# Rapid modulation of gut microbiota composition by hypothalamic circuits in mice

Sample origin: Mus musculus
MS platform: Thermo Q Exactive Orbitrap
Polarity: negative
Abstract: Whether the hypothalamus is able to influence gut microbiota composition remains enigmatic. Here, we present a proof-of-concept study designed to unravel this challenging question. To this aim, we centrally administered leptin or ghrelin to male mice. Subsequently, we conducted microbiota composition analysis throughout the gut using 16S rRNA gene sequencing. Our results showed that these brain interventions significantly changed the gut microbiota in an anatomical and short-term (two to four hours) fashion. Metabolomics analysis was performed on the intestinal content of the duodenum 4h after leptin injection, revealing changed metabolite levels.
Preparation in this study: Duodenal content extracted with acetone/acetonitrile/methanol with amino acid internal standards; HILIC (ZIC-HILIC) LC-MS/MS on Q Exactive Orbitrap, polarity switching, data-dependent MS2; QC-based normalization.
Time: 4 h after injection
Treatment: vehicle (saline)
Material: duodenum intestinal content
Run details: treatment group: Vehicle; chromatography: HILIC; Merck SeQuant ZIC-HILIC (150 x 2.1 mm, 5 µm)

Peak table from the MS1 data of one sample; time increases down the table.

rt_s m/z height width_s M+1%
924 159.8797 6.1e4 55 -
924 165.0759 4.5e4 42 -
927 484.1978 1.6e5 13 -
927 254.0152 8.9e4 64 -
927 613.2967 6.8e4 16 -
927 84.9436 6.0e4 109 -
927 387.2246 5.7e4 19 -
927 240.9110 4.8e4 48 -
927 217.9921 4.6e4 29 -
927 174.0998 4.3e4 26 -
930 68.9958 4.5e5 26 -
930 503.2650 1.7e5 16 -
930 182.9806 1.2e5 35 -
930 411.1998 8.4e4 13 -
930 378.1998 8.2e4 23 -
930 354.1780 7.1e4 13 -
930 236.0051 5.0e4 45 -
930 183.0559 4.0e4 51 -
930 208.9740 3.8e4 23 -
930 185.0129 3.7e4 19 -
930 401.2906 3.2e4 39 -
930 129.0320 3.0e4 74 -
930 182.9227 3.0e4 64 -
933 258.1819 6.2e5 19 13
933 315.2038 2.6e5 13 -
933 359.2299 1.1e5 22 -
933 136.0357 6.5e4 343 -
933 84.0096 5.0e4 141 -
933 174.0417 4.9e4 77 -
933 160.0625 4.7e4 55 -
933 326.1702 4.6e4 13 -
933 139.0525 3.5e4 39 -
933 134.0506 3.2e4 42 -
936 286.1881 1.9e5 35 -
936 399.1457 1.7e5 16 -
936 462.1409 5.8e4 19 -
936 248.9602 5.7e4 45 -
936 164.9579 5.5e4 64 -
936 236.9534 4.1e4 35 -
936 400.2791 3.8e4 90 -
936 110.0260 3.0e4 35 -
936 203.0833 2.3e4 35 -
940 130.9585 8.3e4 55 -
940 144.0465 4.3e4 29 -
943 381.1893 1.6e5 32 -
943 444.1849 6.0e4 16 -
943 148.9507 4.1e4 39 -
946 91.0269 3.2e5 19 -
946 182.9976 1.3e5 99 -
946 174.0028 8.2e4 32 -
946 90.9849 7.1e4 125 -
946 140.0365 4.7e4 128 -
946 244.9853 3.4e4 45 -
946 224.0414 3.0e4 61 -
949 253.1305 7.0e5 13 -
949 189.8587 3.3e5 26 -
949 462.2386 2.2e5 13 -
949 316.1263 1.9e5 13 -
949 337.0282 1.4e5 13 -
949 157.9772 1.3e5 55 -
949 780.3632 3.8e4 45 -
949 118.0060 3.7e4 51 -
949 197.8903 3.0e4 16 -
953 345.2145 1.9e5 16 -
953 119.9482 1.7e5 39 -
953 182.9820 1.4e5 64 -
953 359.2299 1.2e5 19 -
953 130.9848 8.4e4 35 -
953 386.2409 6.2e4 13 -
953 243.0623 4.8e4 86 -
953 243.9564 3.6e4 45 -
956 187.8617 5.8e5 29 -
956 162.8401 5.7e5 26 -
956 214.8804 1.4e5 29 -
956 226.9664 1.2e5 39 -
956 175.9696 9.1e4 48 -
956 539.2818 8.6e4 13 -
956 216.8774 7.6e4 26 -
956 258.9155 7.2e4 32 -
956 207.9191 6.5e4 51 -
956 121.9452 5.7e4 48 -
956 148.9711 5.4e4 32 -
956 161.8769 4.2e4 45 -
956 90.9771 4.1e4 26 -
956 194.9894 2.2e4 29 -
959 160.8430 6.9e5 29 -
959 235.9537 4.6e5 45 -
959 129.9769 3.6e5 55 -
959 144.0313 2.0e5 16 -
959 164.8370 1.8e5 26 -
959 102.9577 8.6e4 74 -
959 107.9950 7.2e4 51 -
959 135.9721 6.7e4 83 -
959 180.9006 5.5e4 48 -
959 191.8560 4.8e4 26 -
959 132.0679 4.1e4 45 -
959 146.0664 2.9e4 26 -
959 183.0559 2.8e4 35 -
962 258.1819 4.8e5 16 -
962 257.0713 4.5e5 16 -
